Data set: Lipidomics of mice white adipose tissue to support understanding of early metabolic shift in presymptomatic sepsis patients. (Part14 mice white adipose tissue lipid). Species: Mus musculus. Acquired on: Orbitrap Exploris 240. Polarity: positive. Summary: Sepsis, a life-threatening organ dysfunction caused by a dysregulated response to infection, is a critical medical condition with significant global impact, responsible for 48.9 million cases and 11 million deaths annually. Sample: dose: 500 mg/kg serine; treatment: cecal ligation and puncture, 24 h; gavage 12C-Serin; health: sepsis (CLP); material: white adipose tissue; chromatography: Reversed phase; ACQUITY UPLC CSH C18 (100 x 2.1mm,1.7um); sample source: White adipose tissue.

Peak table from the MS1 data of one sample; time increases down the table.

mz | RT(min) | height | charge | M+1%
1052.373 | 14.15 | 6.8e5 | 1 | 103
1140.213 | 14.15 | 6.4e5 | 1 | 102
1038.350 | 14.15 | 4.8e5 | 1 | 101
776.233 | 14.15 | 4.6e5 | - | -
1155.183 | 14.15 | 4.3e5 | 1 | 98
1294.284 | 14.15 | 3.2e5 | 1 | 82
608.598 | 14.15 | 3.1e5 | - | -
1481.241 | 14.15 | 3.0e5 | - | -
1358.257 | 14.16 | 3.3e5 | - | -
1225.301 | 14.17 | 3.4e6 | 1 | 99
1322.320 | 14.17 | 1.5e6 | 1 | 132
1202.226 | 14.17 | 6.6e5 | 1 | 86
1161.182 | 14.17 | 4.2e5 | - | -
1273.257 | 14.17 | 4.1e5 | - | -
982.297 | 14.17 | 4.0e5 | - | -
1144.183 | 14.17 | 3.0e5 | - | -
1224.302 | 14.18 | 2.3e6 | - | -
1325.322 | 14.18 | 1.5e6 | 1 | 64
803.699 | 14.18 | 5.8e5 | - | -
770.258 | 14.18 | 5.0e5 | - | -
1417.285 | 14.18 | 4.8e5 | - | -
888.304 | 14.19 | 1.4e6 | 1 | 71
1446.380 | 14.19 | 5.7e5 | 1 | 88
1267.345 | 14.20 | 6.8e5 | 1 | 123
750.655 | 14.20 | 4.3e5 | - | -
1280.365 | 14.21 | 2.0e6 | 1 | 107
1259.327 | 14.21 | 1.9e6 | 1 | 95
1296.103 | 14.21 | 1.8e6 | - | -
285.010 | 14.21 | 1.1e6 | - | -
1265.333 | 14.21 | 9.6e5 | - | -
268.978 | 14.21 | 9.4e5 | - | -
758.259 | 14.21 | 9.0e5 | - | -
445.120 | 14.21 | 7.4e5 | - | -
324.346 | 14.21 | 6.9e5 | - | -
227.450 | 14.21 | 6.7e5 | - | -
1365.437 | 14.21 | 6.0e5 | - | -
554.176 | 14.21 | 5.9e5 | - | -
537.535 | 14.21 | 4.6e5 | - | -
727.527 | 14.22 | 4.1e6 | 1 | 60
1296.202 | 14.22 | 4.0e6 | 1 | 65
